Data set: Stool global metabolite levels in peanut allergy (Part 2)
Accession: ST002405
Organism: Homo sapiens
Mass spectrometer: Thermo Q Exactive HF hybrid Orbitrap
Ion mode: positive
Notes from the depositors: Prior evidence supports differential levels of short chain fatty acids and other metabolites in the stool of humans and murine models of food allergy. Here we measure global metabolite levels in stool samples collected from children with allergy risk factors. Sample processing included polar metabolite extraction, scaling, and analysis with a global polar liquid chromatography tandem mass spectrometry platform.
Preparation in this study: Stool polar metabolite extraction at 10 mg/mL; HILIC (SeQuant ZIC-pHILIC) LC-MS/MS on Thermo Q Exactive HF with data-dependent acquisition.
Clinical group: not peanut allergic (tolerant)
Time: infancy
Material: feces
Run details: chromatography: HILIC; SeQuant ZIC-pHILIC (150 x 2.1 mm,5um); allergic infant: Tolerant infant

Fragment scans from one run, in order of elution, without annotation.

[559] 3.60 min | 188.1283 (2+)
72.082	25
86.061	11
86.097	76
87.100	41
114.092	12
115.095	22
118.087	11
128.107	21
129.111	55
131.118	13
132.103	19
132.122	27
139.045	12
142.123	100
145.134	24
146.137	79
170.064	72
188.128	10

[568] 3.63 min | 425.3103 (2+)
55.055	5
70.066	26
72.082	10
93.071	6
105.070	4
143.086	4
213.124	64
246.156	7
271.168	7
272.173	9
300.317	8
318.231	9
336.240	35
354.251	100
372.262	45
390.272	76
408.283	9
425.310	48

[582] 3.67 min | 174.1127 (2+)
58.066	10
72.045	4
72.082	43
73.085	18
86.097	100
90.056	6
104.071	12
114.092	28
114.111	4
115.095	66
118.087	10
128.107	53
131.118	18
132.103	44
132.122	54
156.102	4

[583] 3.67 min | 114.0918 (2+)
55.055	2
60.045	1
69.071	5
72.045	2
72.082	3
79.055	7
96.081	4
97.066	2
114.092	100

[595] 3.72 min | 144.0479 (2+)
65.039	1
72.045	1
84.045	2
99.027	1
112.022	2
113.030	25
114.038	1
126.037	10
144.048	100

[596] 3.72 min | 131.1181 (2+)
60.045	3
72.045	10
72.082	59
114.092	100
131.118	21

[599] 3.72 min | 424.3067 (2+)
81.071	5
93.070	6
95.086	5
105.070	9
143.086	8
155.086	8
157.101	7
169.101	7
245.154	12
253.158	7
271.169	18
317.226	9
335.237	39
353.248	100
371.258	38
389.269	70
407.283	7
424.306	48

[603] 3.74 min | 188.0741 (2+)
69.071	5
72.082	10
86.061	6
86.097	28
87.100	16
115.095	7
128.107	7
129.111	20
132.103	7
132.122	9
139.045	12
142.123	100
145.134	8
146.081	8
146.137	32
152.053	5
170.064	77
188.074	26

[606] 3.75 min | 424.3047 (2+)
93.071	6
105.070	8
143.086	7
145.101	5
155.086	7
157.101	6
169.102	7
183.117	5
245.153	10
253.159	8
271.169	17
317.227	10
335.237	33
353.248	100
371.258	37
389.269	67
407.282	8
424.306	46

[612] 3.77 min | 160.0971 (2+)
56.051	7
57.071	79
61.012	10
71.050	8
76.040	100
85.065	58
90.056	18
104.054	4
112.076	8
160.097	3

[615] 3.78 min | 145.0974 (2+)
70.066	11
86.097	16
88.076	100
114.034	10
127.042	4
128.107	13
145.097	11

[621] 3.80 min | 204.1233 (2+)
57.071	7
72.045	14
74.061	14
81.813	5
85.066	5
90.056	65
96.213	5
102.056	13
107.862	5
120.066	29
131.590	5
136.062	5
144.066	6
144.102	14
158.118	5
186.113	100
187.097	6
204.124	26

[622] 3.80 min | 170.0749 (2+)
54.035	3
55.043	3
81.045	19
82.053	9
122.072	9
123.079	42
170.075	100

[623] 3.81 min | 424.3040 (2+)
79.055	6
91.055	7
95.086	7
105.070	8
143.086	8
145.101	6
155.086	7
157.102	6
169.101	7
245.154	11
271.169	17
317.227	10
335.237	34
353.248	100
371.258	39
389.269	73
407.284	8
424.306	49

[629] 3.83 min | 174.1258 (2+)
55.055	3
58.066	4
60.045	4
72.045	6
72.082	39
73.049	4
73.085	28
86.097	49
104.071	5
114.092	40
114.111	8
115.095	100
118.086	4
128.107	24
131.118	27
132.104	21
132.122	75
156.121	3

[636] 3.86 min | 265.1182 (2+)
72.082	3
83.061	4
84.045	46
91.055	37
101.072	3
129.066	14
130.050	100
136.076	13
147.077	14
247.108	4
248.092	5
265.119	10

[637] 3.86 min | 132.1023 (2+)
57.034	5
58.066	36
58.931	3
72.082	20
73.085	16
76.077	23
77.934	3
82.023	3
85.546	3
85.731	4
85.736	4
85.765	4
86.097	100
107.869	4
114.092	24
115.095	44
132.102	7
144.030	3

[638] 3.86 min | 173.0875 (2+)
72.045	4
72.082	33
113.108	8
114.092	100
131.118	80

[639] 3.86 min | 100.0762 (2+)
55.055	2
56.050	13
70.066	2
71.074	1
72.081	4
82.066	4
100.076	100

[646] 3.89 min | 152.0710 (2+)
59.050	3
65.039	9
73.066	3
82.066	2
89.060	2
92.050	6
93.034	6
110.060	57
111.044	5
124.022	2
134.060	4
135.102	2
152.071	100

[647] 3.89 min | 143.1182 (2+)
55.055	16
61.041	47
78.597	3
78.704	2
78.802	2
82.152	2
82.305	2
82.357	2
83.086	23
85.961	3
86.024	2
86.050	3
86.074	2
86.101	2
86.350	2
109.591	2
121.770	2
143.118	100

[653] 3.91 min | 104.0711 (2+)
58.066	57
61.012	14
79.247	8
79.287	10
79.322	9
79.353	9
79.368	8
82.819	8
82.935	9
86.061	10
86.354	9
86.586	9
86.651	9
86.733	11
86.762	10
90.777	9
104.071	100
107.865	11

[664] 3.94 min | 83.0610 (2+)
51.432	1
52.462	2
57.609	2
64.407	1
70.273	2
72.958	1
72.981	2
72.988	1
73.065	2
73.080	1
76.046	1
76.516	2
79.459	2
79.468	2
79.563	2
79.611	2
83.061	100

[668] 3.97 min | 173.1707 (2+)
72.045	5
72.082	32
113.108	8
114.092	100
131.118	87
155.118	3

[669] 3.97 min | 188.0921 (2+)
69.071	3
70.066	3
74.061	5
82.066	12
83.050	6
86.061	7
86.097	6
87.100	4
100.076	5
101.060	4
118.087	5
128.071	5
129.111	4
142.123	100
146.081	38
146.137	6
170.064	16
188.092	4

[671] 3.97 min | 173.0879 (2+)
72.045	6
72.082	38
113.108	7
114.092	100
131.118	80

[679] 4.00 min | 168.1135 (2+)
68.050	4
89.060	12
95.061	100
109.077	14
112.087	28
150.103	29
151.097	11
168.113	85

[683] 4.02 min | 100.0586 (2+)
55.055	11
56.050	100
57.071	4
72.082	12
82.066	32

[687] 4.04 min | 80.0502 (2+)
53.039	2
80.050	100

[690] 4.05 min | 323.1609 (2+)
79.055	3
81.058	4
96.082	5
124.076	31
136.076	32
164.071	40
182.081	100
323.161	6

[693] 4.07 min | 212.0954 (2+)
58.066	5
59.050	1
72.081	4
79.875	1
87.258	1
88.076	1
90.092	2
123.011	3
153.074	1
195.123	2
212.095	100

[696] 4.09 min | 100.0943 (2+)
55.055	11
56.050	100
57.071	4
72.082	12
82.066	35

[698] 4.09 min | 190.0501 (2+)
89.039	6
98.061	3
116.050	15
144.045	3
144.066	8
162.055	79
190.050	100

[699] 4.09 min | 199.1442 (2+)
56.050	3
100.076	100

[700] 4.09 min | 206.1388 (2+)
56.014	3
58.066	12
59.050	2
67.055	4
69.071	2
74.025	5
76.076	59
95.050	2
102.056	16
103.076	2
112.076	2
160.079	6
170.118	11
188.128	27
206.139	100

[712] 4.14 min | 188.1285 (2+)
74.061	5
82.066	9
83.050	7
86.061	7
100.076	6
101.060	5
118.087	5
128.071	6
142.123	100
146.060	4
146.081	32
170.063	3
171.113	4
188.128	22

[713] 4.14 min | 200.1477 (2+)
56.050	4
100.076	100
101.080	91
138.092	3

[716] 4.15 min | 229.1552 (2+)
69.071	4
70.066	28
86.097	62
116.071	100
229.155	31

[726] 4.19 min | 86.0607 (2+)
68.050	1
69.034	6
86.061	100

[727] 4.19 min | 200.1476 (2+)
56.051	4
100.076	100
101.080	85

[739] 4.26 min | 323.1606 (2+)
79.055	3
81.058	4
96.081	4
124.076	28
136.076	29
164.071	39
182.081	100
323.160	5

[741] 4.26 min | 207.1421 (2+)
56.014	2
58.066	8
59.050	2
59.069	2
73.066	4
74.024	2
76.076	38
77.080	15
81.905	2
85.667	2
96.054	2
102.055	9
103.059	5
104.079	2
161.082	2
171.121	11
189.132	22
207.142	100

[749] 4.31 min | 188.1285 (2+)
69.071	3
70.066	4
74.061	5
82.066	9
83.050	5
86.061	5
100.076	4
101.060	3
115.087	4
128.071	4
142.123	100
146.061	6
146.081	17
171.113	6
188.128	26

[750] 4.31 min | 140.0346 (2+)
58.932	1
66.034	1
78.035	8
78.363	1
81.854	1
81.861	1
81.867	1
85.628	1
88.152	1
89.640	1
93.965	1
93.973	1
94.029	3
107.872	1
122.024	5
122.034	2
140.034	100
153.598	1

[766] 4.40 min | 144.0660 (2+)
68.050	18
74.024	5
98.061	90
144.066	100

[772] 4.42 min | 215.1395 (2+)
55.055	10
70.066	29
72.082	53
116.071	100
215.139	26

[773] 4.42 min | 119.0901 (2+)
58.066	62
59.069	100
71.303	4
75.826	3
75.832	4
75.881	4
75.961	4
76.076	21
77.080	42
77.942	4
79.187	4
79.289	4
86.663	4
96.223	3
101.080	51
107.874	4
107.881	4
119.090	14

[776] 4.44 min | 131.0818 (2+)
70.030	3
70.066	17
88.076	100
114.055	4
131.082	11

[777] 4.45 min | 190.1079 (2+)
89.039	8
116.050	21
120.066	6
144.045	4
144.065	5
162.055	100

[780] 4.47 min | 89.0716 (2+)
72.045	100
89.072	14

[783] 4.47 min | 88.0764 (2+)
59.991	4
70.066	30
75.027	1
78.292	1
78.325	2
78.330	2
81.779	1
81.809	2
81.844	1
81.851	1
85.607	2
85.614	1
86.361	1
88.076	100
89.635	1
98.593	1
103.585	1
103.593	1

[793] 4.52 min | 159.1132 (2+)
70.066	3
72.081	4
100.076	100
132.081	4
159.113	38

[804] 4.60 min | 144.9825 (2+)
62.930	43
99.064	9
103.956	6
121.966	100
144.982	13

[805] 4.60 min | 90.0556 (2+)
50.050	5
51.503	4
58.936	4
70.067	4
72.045	10
72.082	62
73.049	100
77.942	5
78.188	4
78.292	5
78.410	4
78.506	4
81.704	5
85.456	8
90.056	34
93.984	4
103.506	5
107.877	5

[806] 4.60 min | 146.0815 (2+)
56.050	29
61.012	30
71.050	59
72.669	14
76.040	100
78.918	20
79.047	15
79.101	15
82.659	15
82.690	16
86.197	14
86.279	14
86.364	22
107.879	14
121.790	15
131.065	15
152.879	21
159.071	17

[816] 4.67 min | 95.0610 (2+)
58.932	1
68.050	19
70.695	1
78.517	1
78.522	2
78.547	1
78.654	1
82.043	1
82.076	2
85.814	2
85.820	1
85.842	1
89.879	1
90.018	1
90.024	2
95.061	100
98.833	1
103.872	1

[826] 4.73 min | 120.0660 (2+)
60.045	100
74.061	7
102.055	25
120.066	7

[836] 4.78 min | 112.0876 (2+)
68.050	5
83.061	6
95.061	100
112.087	33

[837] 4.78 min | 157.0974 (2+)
55.055	5
70.066	29
72.082	5
98.061	25
114.092	5
115.087	100
139.087	4
157.097	16

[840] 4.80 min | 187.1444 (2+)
70.066	4
72.045	5
72.082	20
114.092	96
128.107	20
187.144	100
